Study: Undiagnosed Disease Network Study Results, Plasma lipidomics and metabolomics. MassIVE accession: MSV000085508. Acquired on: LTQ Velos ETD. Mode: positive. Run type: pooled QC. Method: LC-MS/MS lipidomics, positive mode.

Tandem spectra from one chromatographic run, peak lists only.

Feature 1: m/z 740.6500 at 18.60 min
184.0917 100
185.0487 28
186.0757 9
599.6055 5
710.8104 4
722.7040 16

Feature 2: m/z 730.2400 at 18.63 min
184.0978 14
237.1056 13
311.0984 2
681.1581 100

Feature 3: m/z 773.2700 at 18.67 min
184.0526 100
185.0396 24
186.2377 19
386.0929 4
388.3491 7
389.3339 3
504.3011 2
528.2927 3
627.7247 5
639.7976 6
654.5625 2
683.3467 6
712.4163 3
713.6547 30
714.5814 3
715.5087 4
744.1116 7

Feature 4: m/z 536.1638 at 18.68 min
147.0656 10
149.0448 60
167.0554 10
221.0844 15
223.0637 13
225.0429 4
239.0950 6
281.0508 100
299.0614 98
326.9655 11
341.0178 16
344.9761 22
355.0698 3
359.0282 15
415.0363 61
503.1077 3

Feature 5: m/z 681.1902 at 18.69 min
149.0446 11
163.0603 25
181.0707 6
221.0842 8
225.0428 5
237.0791 100
239.0944 3
281.0503 9
285.0096 2
299.0612 9
311.0983 6
355.0693 7

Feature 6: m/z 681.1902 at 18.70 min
163.0355 11
207.0542 5
223.0429 4
237.0410 100
280.9741 2
311.0651 14
355.1248 3
385.0693 12
429.0287 2
459.1671 10

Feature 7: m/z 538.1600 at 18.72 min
147.0655 14
149.0447 98
150.0436 13
151.0416 27
167.0552 17
169.0519 4
221.0844 16
222.0850 5
223.0659 14
224.0649 4
225.0575 7
239.0943 8
241.0925 4
281.0508 84
282.0513 42
283.0480 98
299.0613 81
300.0621 37
301.0587 88
326.9630 3
327.9651 5
328.9629 14
341.0175 7
342.0177 5
343.0151 18
344.9752 14
345.9762 10
346.9739 30
357.0679 4
359.0278 7
360.0297 4
361.0264 21
415.0358 13
416.0366 18
417.0344 100
505.1034 6

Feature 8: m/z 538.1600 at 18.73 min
281.0645 8
282.0822 4
283.1495 10
298.9917 3
300.1836 2
301.0658 3
504.2243 3
505.1428 44
520.4645 9
521.1515 100

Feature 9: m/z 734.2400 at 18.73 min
184.0279 100
185.0358 19
237.0760 3
238.0432 3
239.0238 4
684.0912 7
685.1308 77

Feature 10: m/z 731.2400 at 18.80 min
184.0731 100
185.0768 17
186.0773 4
237.0789 67
238.0795 28
311.0981 3

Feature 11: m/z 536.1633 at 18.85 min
147.0656 11
149.0447 60
167.0553 9
221.0845 14
223.0636 12
225.0426 4
239.0946 7
281.0508 100
299.0613 95
326.9652 10
341.0176 17
344.9760 23
355.0697 2
359.0280 16
415.0361 57
503.1090 3

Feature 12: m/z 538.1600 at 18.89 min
96.0100 5
147.0655 17
149.0448 100
150.0433 13
151.0414 30
167.0548 19
221.0835 19
223.0747 12
225.0583 7
241.0930 6
275.8363 4
281.0507 92
282.0512 36
283.0480 96
284.2635 4
299.0613 85
300.0615 36
301.0588 94
326.9608 6
327.9658 6
328.9638 22
342.0128 4
343.0150 22
344.9761 14
345.9750 11
346.9729 40
357.0685 5
359.0292 7
361.0260 19
415.0331 9
416.0358 12
417.0343 86
483.2178 4
484.2242 4
506.3659 4
520.9025 4

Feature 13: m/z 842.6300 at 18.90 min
184.0497 2
783.5953 20
784.6081 100
804.5355 17
805.6730 8
810.0903 3
810.7427 7

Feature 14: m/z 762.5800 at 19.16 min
124.9998 5
184.0733 100
185.0770 41
186.0778 45
187.0812 10

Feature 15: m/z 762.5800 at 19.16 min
184.0251 100
185.0117 51
186.0873 52
186.9940 13
188.0273 2

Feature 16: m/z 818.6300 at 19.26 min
184.0712 100
635.6183 2
758.9958 3
759.6286 31
760.5704 35
780.6564 12
781.6982 4

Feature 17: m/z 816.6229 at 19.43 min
184.0367 100
184.8258 2
503.6744 2
506.3436 5
550.3599 14
674.7809 5
675.5875 7
757.5109 6
758.6094 61
816.6261 3

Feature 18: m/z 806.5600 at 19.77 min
146.9818 43
184.0733 9
491.2531 2
601.5189 23
623.5008 100
747.4937 56
806.5675 32

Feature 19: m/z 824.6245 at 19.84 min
184.0330 9
186.0664 2
544.3212 33
570.3740 4
696.2715 2
765.4229 46
766.6094 100
792.6882 12
807.3940 2

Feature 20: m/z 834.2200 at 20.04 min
184.0520 45
649.5552 4
650.5680 20
651.6373 5
727.1444 3
773.5940 9
774.5765 100
775.5768 33
801.2574 2
815.8450 2
817.1499 18

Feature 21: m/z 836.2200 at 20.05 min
184.0380 100
185.0756 11
553.4628 2
699.0990 3
713.1989 2
776.6865 17
777.6830 3
817.8641 3
818.6439 4
819.2665 27

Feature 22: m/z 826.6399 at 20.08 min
184.0442 8
387.2728 3
448.2501 5
462.5340 3
502.5037 2
510.2826 2
526.4553 3
544.3314 2
545.4242 8
587.7934 2
685.4489 2
686.0490 5
767.5588 55
768.7071 100
770.5854 3
794.8083 27
796.8091 5

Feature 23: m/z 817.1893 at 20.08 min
99.9606 4
120.0155 5
146.9815 36
183.9709 4
184.0731 100
276.7333 3
363.7305 4
445.9767 4
534.9707 6
611.5319 5
633.5201 26
634.5275 10
757.5138 29
758.5175 24

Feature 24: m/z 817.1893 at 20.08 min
184.0877 6
221.1086 3
623.0536 7
634.5925 3
697.0026 8
711.0490 31
727.0274 15
756.5228 4
757.5053 100
758.4864 50
785.1557 7
799.0601 9
801.0085 3

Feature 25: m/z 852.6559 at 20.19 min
239.2169 2
464.4839 5
465.2952 3
490.3807 2
502.5288 2
535.4454 3
585.5783 4
587.7999 2
669.5258 2
677.0858 3
709.2382 3
710.6584 4
748.8853 3
775.2024 3
781.7759 5
792.5710 8
793.6251 29
794.7112 100
795.8422 5
803.5800 5
806.5890 4
807.6938 8
816.4137 2
820.7526 5
834.7369 7

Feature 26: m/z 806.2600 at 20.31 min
163.0602 3
184.0731 5
223.0638 3
237.0790 100
238.0795 27
239.0756 26
311.0976 6
312.0982 2
313.0960 2
623.4992 2

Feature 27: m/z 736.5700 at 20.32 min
124.9997 4
184.0732 100
185.0768 26
186.0776 10

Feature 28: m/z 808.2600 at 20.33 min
163.0603 3
184.0732 28
223.0643 4
225.0610 2
237.0792 100
238.0798 51
239.0758 73
240.0770 13
241.0722 6
311.0978 4
312.0972 4
313.0958 5

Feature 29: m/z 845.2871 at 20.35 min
184.1556 33
550.2136 3
552.5438 5
562.2798 6
651.7850 3
661.7623 9
662.4321 5
673.5905 3
682.2320 3
757.7637 4
785.6125 100
786.5250 35
797.1059 4
808.6592 4
809.7174 13
812.6963 2
813.5807 4
818.5014 3
832.4401 3

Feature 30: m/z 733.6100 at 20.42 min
184.0211 100
185.0337 23
186.0624 11
715.6813 17
